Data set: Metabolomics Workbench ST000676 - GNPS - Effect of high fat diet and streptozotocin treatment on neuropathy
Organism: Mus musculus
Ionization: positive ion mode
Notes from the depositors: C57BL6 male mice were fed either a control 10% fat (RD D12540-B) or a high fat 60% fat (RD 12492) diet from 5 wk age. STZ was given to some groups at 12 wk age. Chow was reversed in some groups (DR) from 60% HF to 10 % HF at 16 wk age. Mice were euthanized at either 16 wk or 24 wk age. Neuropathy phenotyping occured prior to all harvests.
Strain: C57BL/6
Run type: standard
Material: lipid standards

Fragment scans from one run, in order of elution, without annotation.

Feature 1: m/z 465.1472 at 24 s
465.147 16
404.978 1
383.089 1
301.141 100
268.999 1
186.995 16
104.992 5

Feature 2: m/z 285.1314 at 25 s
285.130 100
267.231 1
267.189 1
267.159 1
227.099 1
225.108 1
225.076 1
225.050 2
224.985 1
211.093 1
203.100 2
203.065 10
203.026 2
202.967 12
186.998 2
164.998 3
164.966 1
154.124 2
135.003 9
129.053 1
120.988 3
120.967 10

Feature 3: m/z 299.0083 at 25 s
299.010 72
255.018 4
251.124 2
243.064 4
239.081 1
239.027 1
217.080 19
217.055 1
217.036 2
217.006 12
211.057 2
207.098 1
199.098 1
187.001 12
186.075 2
180.979 3
167.056 3
135.076 2
135.004 100
130.939 7
105.030 2
104.994 2

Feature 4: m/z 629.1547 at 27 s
585.037 9
584.996 11
568.991 9
568.982 14
568.943 9
524.986 14
503.009 27
490.841 11
486.964 13
486.927 10
465.191 10
420.997 10
420.939 10
409.159 35
351.106 16
351.002 72
322.962 11
301.142 20
269.001 100
243.118 9
186.995 21
128.952 12

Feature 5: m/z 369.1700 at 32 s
369.171 100
352.228 4
308.954 1
308.884 1
301.130 4
287.086 7
266.976 3
249.097 2
233.120 4
227.192 6
223.145 1
222.909 4
185.100 6
167.087 4
164.961 4
129.079 3
128.948 9
119.050 9
113.056 2
105.070 34
88.110 3
77.044 3

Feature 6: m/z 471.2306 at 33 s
471.225 100
411.165 4
410.964 8
59.064 13

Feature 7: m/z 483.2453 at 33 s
483.251 100
378.950 5
302.890 9
256.923 8
119.087 6
97.077 84
69.047 7

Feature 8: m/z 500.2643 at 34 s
500.269 96
483.363 5
440.120 5
440.070 4
387.181 100
385.961 2
374.979 2
290.025 3
281.108 2
267.123 7
260.020 2
175.136 3
147.071 5
121.066 13
119.049 2
114.103 2
114.091 5
114.071 2
113.108 2
105.072 24
88.114 6
86.073 5

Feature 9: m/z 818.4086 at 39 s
818.412 43
432.237 59
415.212 100
404.208 18
397.207 1
387.180 23
295.115 1
281.138 6
267.118 2
135.081 2
119.087 8

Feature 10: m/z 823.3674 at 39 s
823.362 42
437.193 100
409.162 25

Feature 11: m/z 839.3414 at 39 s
839.340 23
779.187 1
453.165 100
451.736 1
425.134 30

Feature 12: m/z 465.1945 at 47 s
465.196 100
420.996 13
420.942 2
420.905 3
405.200 3
405.078 3
405.021 3
404.985 3
404.904 2
404.861 3
385.306 7
360.978 5
360.851 2
344.954 3
344.912 2
344.875 2
344.018 5
339.006 2
301.141 15
280.896 2
186.994 2
59.063 15

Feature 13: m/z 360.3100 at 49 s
360.313 100
343.241 3
343.180 1
343.163 2
343.142 3
343.111 2
325.222 2
325.151 4
302.145 7
301.143 43
299.951 3
297.245 4
268.297 2
240.993 2
214.956 13
191.183 8
163.075 36
135.116 2
123.121 2
105.035 7
97.060 2
88.115 1

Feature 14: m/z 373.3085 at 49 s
373.308 100
355.240 2
315.259 2
312.974 3
271.937 16
59.063 35

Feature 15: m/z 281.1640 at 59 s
281.163 21
207.092 18
206.088 12
205.088 4
203.046 1
198.125 1
164.915 2
161.024 1
160.997 3
159.032 1
151.028 100
150.025 88
149.023 53
122.031 5
121.025 4
116.052 2
98.974 2
95.034 1
93.033 1
65.042 1
57.070 1

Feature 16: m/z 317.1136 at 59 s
317.112 100
300.270 4
282.252 4
257.961 1
257.196 6
257.174 2
256.965 40
256.942 3
216.943 4
98.979 5
88.112 1
59.063 3

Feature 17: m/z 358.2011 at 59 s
358.198 28
341.241 4
341.094 100
323.216 1
316.985 2
313.140 8
279.241 2
274.975 4
257.187 2
256.964 89
247.043 2
239.081 3
229.033 2
228.109 1
227.087 1
216.945 1
215.956 3
214.951 4
152.059 2
149.024 2
98.975 6
91.054 4

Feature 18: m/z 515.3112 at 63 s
515.309 100
454.942 4
416.207 1
409.158 3
374.938 3
301.153 6
301.136 3
87.055 3
59.064 11

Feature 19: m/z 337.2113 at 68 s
337.213 70
279.091 8
277.003 3
276.947 2
216.948 11
214.953 1
201.049 3
59.063 100

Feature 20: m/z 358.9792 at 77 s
358.978 100
342.104 11
342.084 2
301.140 9
301.125 3
298.954 7
298.939 2
280.937 1
257.974 2
256.966 2
256.950 4
240.985 1
216.951 3
211.961 9
116.063 2
116.054 12
88.017 3

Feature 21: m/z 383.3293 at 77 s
383.330 100
365.352 1
339.006 5
338.946 2
323.035 1
322.997 2
322.928 2
301.204 1
301.141 49
247.242 1
236.952 1
225.161 1
211.148 2
161.129 1
159.117 1
157.107 3
147.083 1
135.115 1
104.995 1
81.072 2

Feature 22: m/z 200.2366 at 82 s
200.237 33
159.032 15
158.996 6
140.002 25
116.987 1
98.976 100
71.954 3
56.967 1
54.988 7

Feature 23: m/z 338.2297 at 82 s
321.263 2
321.221 5
321.176 2
303.209 5
296.959 3
293.192 3
280.094 7
277.962 4
256.977 3
237.008 2
236.911 3
216.943 2
215.959 2
171.137 4
149.022 6
131.069 3
101.063 2
95.091 2
88.112 2
60.082 13
60.066 18
59.063 100

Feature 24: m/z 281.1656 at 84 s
281.165 27
265.021 1
207.090 18
206.090 9
205.087 5
160.995 1
151.028 100
150.026 77
149.023 53
123.035 2
122.032 3
121.028 3
98.976 2
93.034 1

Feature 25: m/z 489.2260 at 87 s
489.226 100
487.660 1
429.084 2
426.853 5
409.387 2
409.364 1
392.345 6
384.991 1
384.826 2
383.183 2
383.155 3
369.171 16
368.955 1
307.820 2
301.151 2
293.100 2
249.112 5
229.081 4
119.049 7
105.071 26
81.035 1
59.065 1

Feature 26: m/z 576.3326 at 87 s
576.332 100
559.322 1
531.278 2
496.414 12
479.401 3
479.378 1
427.323 1
413.300 2
413.283 2
298.192 3
281.161 3
280.165 4
280.148 1
279.157 3
207.103 2
206.096 2
206.087 2
150.034 2
149.022 4
88.114 16

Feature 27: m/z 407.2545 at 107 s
407.258 100
347.003 2
346.962 2
324.951 2
301.141 12
298.075 2
284.887 2
253.253 9
155.010 33
149.021 1
129.102 4
129.051 2
123.119 1
109.101 1
98.986 4
97.100 1
95.090 2
87.058 1
85.099 1
71.087 2
59.063 1
57.071 2

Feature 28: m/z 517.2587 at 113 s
517.260 100
458.285 5
456.979 1
456.944 4
456.928 4
456.891 1
438.938 3
413.051 1
397.202 5
397.168 7
383.198 3
374.940 4
328.302 3
301.152 2
293.102 2
239.099 2
235.159 2
157.101 2
133.065 7
119.085 23
119.047 2
105.070 3

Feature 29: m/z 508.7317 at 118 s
491.342 29
446.832 28
402.919 26
367.289 100
230.247 74
184.077 71

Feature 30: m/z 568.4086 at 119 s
568.409 16
510.355 100
492.345 6
184.073 12
104.107 2
